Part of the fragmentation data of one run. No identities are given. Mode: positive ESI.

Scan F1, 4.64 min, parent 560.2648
- S (50-100%): 560.257
- M (10-50%): 149.998 337.243 558.233
- W (0-10%): 108.013 110.071 129.091 148.002 155.119 187.103 197.060 197.169 263.022 413.271 462.265 506.239 524.244 554.242 555.243

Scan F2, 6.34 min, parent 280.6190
- S (50-100%): 184.078
- M (10-50%): 86.092 104.106 125.004 172.954 181.031 184.046 190.967 198.966 216.985 228.980 240.104
- W (0-10%): 91.030 93.069 104.079 104.125 113.012 118.929 128.984 154.888 154.949 162.927 162.954 172.933 174.979 192.968 194.955 198.946 228.954 231.908 239.096 240.068 241.117 247.097 257.111 279.022

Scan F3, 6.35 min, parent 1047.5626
- S (50-100%): 184.073 478.294 520.340 521.343 542.318
- M (10-50%): 114.055 136.071 185.079 229.083 244.095 337.274 357.139 358.136 479.296 483.250 522.281 522.345 523.344 543.318
- W (0-10%): 86.099 185.056 186.079 214.110 216.093 218.143 247.110 343.160 410.129 460.282 470.227 472.217 484.240 502.328 520.266 959.428 1039.669

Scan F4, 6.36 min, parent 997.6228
- S (50-100%): 184.077 520.339
- M (10-50%): 521.343
- W (0-10%): 185.082 522.341

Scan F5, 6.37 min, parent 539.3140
- S (50-100%): 146.981 483.245
- M (10-50%): 104.106 184.072 337.269
- W (0-10%): 86.097 240.100 359.258 484.255

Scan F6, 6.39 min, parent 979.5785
- S (50-100%): 478.291 502.292
- M (10-50%): 337.272 361.272 460.276 479.292 484.280 503.296
- W (0-10%): 173.023 216.057 338.270 362.275 461.285 478.220 480.288 485.284 500.278 504.294

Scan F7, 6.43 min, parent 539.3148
- S (50-100%): 104.106 483.243
- W (0-10%): 105.110 146.982 184.071 240.096 337.272 473.196 484.246 502.322 539.314

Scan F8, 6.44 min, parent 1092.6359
- S (50-100%): 520.339
- M (10-50%): 104.106 184.073 521.342 522.347 568.340 569.341 570.346 1088.672 1089.682
- W (0-10%): 542.316 544.345 545.343 1087.672 1090.677

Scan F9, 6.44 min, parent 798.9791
- S (50-100%): 104.108 542.340
- M (10-50%): 105.110 520.335 543.319 544.309
- W (0-10%): 483.262 521.371 534.343 539.342 539.798 542.239 544.364 566.345 568.354

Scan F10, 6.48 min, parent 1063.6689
- S (50-100%): 520.338 544.337
- M (10-50%): 104.107 521.343 542.319 545.340 1063.669
- W (0-10%): 184.071 522.341 534.353 543.325 546.344 623.440 647.431 1061.651

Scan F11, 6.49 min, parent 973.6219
- S (50-100%): 520.336
- M (10-50%): 104.107 184.068 521.348 542.327
- W (0-10%): 120.077 186.126 246.115 313.271 502.354 566.326

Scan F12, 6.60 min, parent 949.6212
- S (50-100%): 184.073 496.340
- M (10-50%): 185.077 497.346
- W (0-10%): 478.322 498.264 498.347

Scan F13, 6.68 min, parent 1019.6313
- S (50-100%): 496.339
- M (10-50%): 104.107 184.071 497.345 519.323 520.335
- W (0-10%): 478.328 498.344 518.327 521.343 1015.672 1016.682

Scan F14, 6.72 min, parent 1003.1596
- S (50-100%): 496.338 522.355
- M (10-50%): 480.307 481.311 497.342 518.320 519.325 520.338 523.355
- W (0-10%): 184.027 184.077 185.078 246.098 496.264 519.244 520.264 521.332 524.288 524.353 544.341 991.641 992.668

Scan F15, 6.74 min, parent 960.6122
- S (50-100%): 480.307
- M (10-50%): 339.289 462.296 481.311
- W (0-10%): 216.063 340.292 463.302 482.315

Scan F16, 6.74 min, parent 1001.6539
- S (50-100%): 184.073 522.355
- M (10-50%): 518.321 523.358
- W (0-10%): 185.078 339.290 480.308 496.338 504.353 519.321 520.339 524.274 544.344

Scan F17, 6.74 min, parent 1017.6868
- S (50-100%): 184.074 496.340 522.358
- M (10-50%): 104.105 497.344 518.322 523.360 544.337 1017.694
- W (0-10%): 156.088 184.026 185.074 198.087 339.299 459.261 480.305 496.256 498.358 502.289 504.348 519.328 520.344 522.303 524.369 525.277 534.389 540.358 542.320 599.421 625.460 1013.639 1015.660

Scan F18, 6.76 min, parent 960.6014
- S (50-100%): 480.305
- M (10-50%): 184.070 339.286 340.289 462.293 481.307
- W (0-10%): 104.104 184.042 215.147 216.069 339.220 419.252 478.298 480.251 482.310 502.293 522.342 544.324 563.332

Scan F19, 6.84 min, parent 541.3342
- S (50-100%): 104.106 485.260
- W (0-10%): 146.980 184.070 240.098 339.285 486.266 504.341

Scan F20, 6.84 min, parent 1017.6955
- S (50-100%): 496.333 522.350
- M (10-50%): 184.070 497.342 523.352 544.335
- W (0-10%): 104.090 104.107 141.060 186.071 249.064 498.344 505.365 511.367 536.354 599.420 625.475 626.469

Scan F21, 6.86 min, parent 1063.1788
- S (50-100%): 522.358 544.342 545.334
- M (10-50%): 104.103 184.070 523.357 544.270 546.336
- W (0-10%): 339.286 463.294 480.315 497.352

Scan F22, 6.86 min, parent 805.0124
- S (50-100%): 104.107 184.073 544.340
- M (10-50%): 522.359 545.335
- W (0-10%): 184.046 384.195 485.264 542.336 546.331 788.394 802.497 802.542

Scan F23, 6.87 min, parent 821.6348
- S (50-100%): 184.073 522.354
- M (10-50%): 104.106 523.357
- W (0-10%): 185.076 337.264 504.353 524.353 524.390

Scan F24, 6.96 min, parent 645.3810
- S (50-100%): 341.303
- M (10-50%): 122.061 134.060 152.071 188.091 206.104 342.309 542.319 560.335
- W (0-10%): 81.071 94.066 95.084 106.062 109.026 110.060 123.064 140.068 153.079 169.157 170.080 189.004 189.096 220.040 250.047 276.060 277.071 282.278 294.077 324.083 325.085 343.303 344.256 543.341 561.357

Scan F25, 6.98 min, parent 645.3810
- S (50-100%): 188.090 341.303
- M (10-50%): 140.071 152.075 170.078 206.100 220.038 342.309 542.338 560.343
- W (0-10%): 114.057 122.056 129.105 134.063 189.099 202.022 202.038 203.011 206.070 228.978 250.052 282.282 283.283 286.971 294.067 309.102 325.070 343.315 344.257 476.233 541.232 561.313 572.343 590.344 608.357

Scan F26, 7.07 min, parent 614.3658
- S (50-100%): 341.304
- M (10-50%): 122.060 140.069 158.080 176.091 220.032 294.072 342.311
- W (0-10%): 93.072 97.101 109.025 110.064 128.071 141.074 155.006 177.071 177.094 208.021 276.063 284.940 341.193 344.246 344.295 418.246 542.303 543.318 548.378 560.339 561.335 562.355

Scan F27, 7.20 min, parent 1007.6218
- S (50-100%): 482.333
- M (10-50%): 341.310 464.319 483.336 526.307
- W (0-10%): 216.065 342.302 421.281 465.324 482.226 484.337 504.310 522.354 527.322

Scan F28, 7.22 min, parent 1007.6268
- S (50-100%): 482.323
- M (10-50%): 341.303 464.309 483.324 526.291
- W (0-10%): 184.070 342.307 421.276 465.320 482.226 484.330 509.317 524.366 527.296

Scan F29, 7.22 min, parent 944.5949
- S (50-100%): 341.301 482.317
- M (10-50%): 216.062 342.303 464.308 483.325
- W (0-10%): 198.050 310.298 343.299 421.235 421.271 465.315 482.249 484.328 486.256

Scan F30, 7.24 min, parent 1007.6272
- S (50-100%): 184.073 524.370
- M (10-50%): 185.076 341.306 464.317 482.318 483.327 525.376 526.286 546.345
- W (0-10%): 342.314 421.263 465.316 487.272 504.308 506.359 525.318 526.375 547.309 547.354

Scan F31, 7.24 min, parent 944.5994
- S (50-100%): 341.302 482.323
- M (10-50%): 342.309 464.314 483.318
- W (0-10%): 183.038 184.072 198.050 216.074 337.277 343.307 421.268 465.320 482.220 484.330 485.270 874.310

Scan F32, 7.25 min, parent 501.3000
- S (50-100%): 461.255
- M (10-50%): 195.002 341.298 443.254 462.257
- W (0-10%): 95.084 120.963 133.094 137.091 145.994 167.143 173.139 183.042 239.991 257.002 277.797 327.284 337.202

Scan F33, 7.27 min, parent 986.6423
- S (50-100%): 184.067 524.357 524.401
- M (10-50%): 341.315 525.360 525.431
- W (0-10%): 185.069 186.082 421.242 504.292 506.410 508.278 508.339 526.258 526.308 526.352 527.357

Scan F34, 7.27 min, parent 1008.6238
- S (50-100%): 546.350
- M (10-50%): 184.072 487.275 524.371 525.366 547.353 548.294
- W (0-10%): 104.110 341.301 482.318 526.281 544.331 548.360 549.287

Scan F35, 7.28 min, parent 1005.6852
- S (50-100%): 546.352
- M (10-50%): 184.072 487.282 524.372 547.356
- W (0-10%): 146.966 146.986 341.297 421.283 481.872 482.338 485.281 488.255 506.394 516.264 524.107 525.359 526.290 526.368 542.298 542.340 544.307 545.322 545.351 546.259 548.234 548.297

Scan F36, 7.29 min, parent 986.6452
- S (50-100%): 184.073 524.371
- M (10-50%): 341.303 525.375 526.311
- W (0-10%): 106.048 185.081 342.306 421.272 504.306 508.298

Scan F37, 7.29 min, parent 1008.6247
- S (50-100%): 546.354
- M (10-50%): 184.072 341.317 487.268 524.373 546.292 547.347 548.292 549.292
- W (0-10%): 86.096 104.107 183.049 354.288 421.270 482.310 485.260 521.310 522.353 524.214 524.252 526.395 542.341 544.321 547.269

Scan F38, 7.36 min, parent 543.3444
- S (50-100%): 104.107 487.279
- W (0-10%): 86.097 146.980 341.307 488.284 506.365

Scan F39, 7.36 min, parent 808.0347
- S (50-100%): 104.105 184.072 546.347
- M (10-50%): 547.351
- W (0-10%): 105.105 185.075 487.277 525.360 548.350

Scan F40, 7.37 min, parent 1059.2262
- S (50-100%): 524.369 1047.727
- M (10-50%): 525.375 546.355 547.353 1048.752
- W (0-10%): 104.106 184.084 463.242 506.368 526.369 526.399 627.478 1047.626 1049.774 1050.727

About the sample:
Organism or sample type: Mus musculus
Instrument: maXis
Run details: method: C18 reverse phase, ESI positive, maXis Impact HD; material: jejunum; background: antibiotic treated (ampicillin, vancomycin, neomycin, metronidazole); health: healthy; extract: methanol-water (7:3); treatment: gavage of Tyrosocholic acid
Project: Antibiotic Mice All Tissue
MassIVE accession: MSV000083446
